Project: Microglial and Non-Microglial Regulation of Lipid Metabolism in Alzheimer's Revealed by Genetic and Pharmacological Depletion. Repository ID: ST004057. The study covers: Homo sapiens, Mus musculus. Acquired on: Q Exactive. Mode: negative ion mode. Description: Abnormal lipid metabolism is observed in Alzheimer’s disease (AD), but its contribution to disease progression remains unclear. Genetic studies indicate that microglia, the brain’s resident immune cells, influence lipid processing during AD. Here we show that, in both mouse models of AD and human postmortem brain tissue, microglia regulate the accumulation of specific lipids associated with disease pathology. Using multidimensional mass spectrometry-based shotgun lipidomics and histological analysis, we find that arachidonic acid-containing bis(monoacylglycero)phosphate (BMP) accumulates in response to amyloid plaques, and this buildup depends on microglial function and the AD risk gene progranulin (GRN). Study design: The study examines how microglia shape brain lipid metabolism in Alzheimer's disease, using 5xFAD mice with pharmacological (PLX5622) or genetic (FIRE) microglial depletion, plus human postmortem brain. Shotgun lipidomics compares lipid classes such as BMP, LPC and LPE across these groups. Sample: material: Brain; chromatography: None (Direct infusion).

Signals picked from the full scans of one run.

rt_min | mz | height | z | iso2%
0.57 | 621.354 | 1.7e6 | 1 | 31
0.57 | 649.385 | 1.1e6 | 1 | -
0.57 | 713.271 | 5.2e5 | - | -
0.57 | 695.260 | 2.5e5 | - | -
0.57 | 645.432 | 2.0e5 | - | -
0.57 | 689.458 | 1.7e5 | - | -
0.57 | 652.385 | 1.3e5 | - | -
0.58 | 635.405 | 3.6e5 | 1 | -
0.58 | 523.244 | 1.9e5 | - | -
0.58 | 601.406 | 1.6e5 | - | -
0.58 | 733.485 | 1.2e5 | 1 | -
0.59 | 611.093 | 1.9e6 | 1 | 30
0.59 | 919.596 | 1.2e5 | 1 | -
0.60 | 787.527 | 3.5e5 | - | -
0.60 | 832.498 | 2.1e5 | - | -
0.61 | 747.432 | 1.1e5 | - | -
0.61 | 903.521 | 9.3e4 | - | -
0.61 | 886.441 | 9.3e4 | - | -
0.61 | 904.594 | 9.0e4 | 1 | -
0.63 | 768.513 | 1.4e5 | - | -
0.63 | 715.566 | 9.0e4 | - | -
0.63 | 831.523 | 2.9e5 | - | -
0.63 | 744.411 | 2.9e5 | 1 | 66
0.63 | 900.482 | 9.6e4 | - | -
0.63 | 859.553 | 8.7e4 | - | -
0.64 | 832.516 | 2.9e5 | 1 | -
0.64 | 806.500 | 2.0e5 | - | -
0.65 | 793.546 | 8.1e4 | - | -
0.66 | 802.493 | 1.1e5 | - | -
0.67 | 786.522 | 9.1e5 | - | -
0.67 | 884.444 | 1.3e5 | - | -
0.67 | 830.624 | 9.5e4 | - | -
0.68 | 892.613 | 1.8e5 | - | -
0.68 | 865.498 | 1.8e5 | - | -
0.68 | 800.561 | 1.1e5 | - | -
0.68 | 529.310 | 1.0e5 | - | -
0.68 | 861.547 | 9.6e4 | - | -
0.68 | 714.503 | 9.5e4 | - | -
0.68 | 787.501 | 9.1e4 | - | -
0.68 | 741.500 | 8.4e4 | - | -
0.68 | 754.548 | 8.4e4 | - | -
0.68 | 500.252 | 8.3e4 | - | -
0.69 | 681.500 | 9.3e4 | - | -
0.69 | 860.549 | 8.8e4 | - | -
0.69 | 758.426 | 8.4e4 | - | -
0.72 | 877.586 | 8.4e4 | - | -
0.77 | 807.504 | 1.0e5 | - | -
0.77 | 748.523 | 7.4e5 | - | -
0.77 | 787.527 | 5.6e5 | - | -
0.77 | 776.555 | 4.6e5 | - | -
0.77 | 892.642 | 2.5e5 | - | -
0.77 | 783.568 | 1.3e5 | - | -
0.77 | 655.504 | 1.1e5 | - | -
0.77 | 810.595 | 1.1e5 | - | -
0.77 | 820.602 | 1.1e5 | - | -
0.77 | 923.608 | 1.1e5 | - | -
0.77 | 860.470 | 9.4e4 | - | -
0.77 | 844.483 | 9.2e4 | - | -
0.77 | 873.637 | 9.2e4 | - | -
0.77 | 784.440 | 8.5e4 | - | -
0.78 | 798.555 | 8.2e5 | - | -
0.78 | 838.625 | 2.2e5 | - | -
0.78 | 888.554 | 2.0e5 | - | -
0.78 | 793.555 | 1.5e5 | - | -
0.78 | 757.590 | 1.5e5 | - | -
0.78 | 752.556 | 1.5e5 | - | -
0.78 | 629.544 | 1.5e5 | - | -
0.78 | 823.540 | 1.3e5 | - | -
0.78 | 838.536 | 1.3e5 | - | -
0.78 | 780.582 | 1.2e5 | - | -
0.78 | 809.588 | 1.2e5 | - | -
0.78 | 866.515 | 1.1e5 | - | -
0.78 | 772.582 | 1.1e5 | - | -
0.78 | 833.502 | 1.0e5 | - | -
0.78 | 890.680 | 9.9e4 | - | -
0.78 | 809.562 | 9.4e4 | - | -
0.78 | 889.668 | 9.3e4 | - | -
0.78 | 819.571 | 9.1e4 | - | -
0.78 | 759.470 | 8.7e4 | - | -
0.78 | 904.595 | 8.2e4 | - | -
0.79 | 776.546 | 2.9e5 | - | -
0.79 | 793.545 | 9.0e4 | - | -
0.79 | 833.543 | 8.2e4 | - | -
0.81 | 856.496 | 1.5e5 | - | -
0.81 | 856.534 | 1.3e5 | 1 | -
0.81 | 753.560 | 1.1e5 | - | -
0.81 | 818.485 | 1.0e5 | - | -
0.81 | 898.505 | 1.0e5 | - | -
0.81 | 768.455 | 9.9e4 | - | -
0.81 | 746.557 | 9.8e4 | - | -
0.81 | 848.562 | 9.4e4 | 1 | -
0.82 | 822.558 | 2.7e5 | - | -
0.82 | 740.497 | 2.1e5 | - | -
0.82 | 944.507 | 1.5e5 | - | -
0.82 | 537.478 | 1.5e5 | - | -
0.82 | 821.465 | 1.3e5 | - | -
0.82 | 880.609 | 1.2e5 | - | -
0.82 | 770.566 | 1.2e5 | - | -
0.82 | 916.506 | 1.1e5 | - | -
0.82 | 873.593 | 1.0e5 | 1 | -
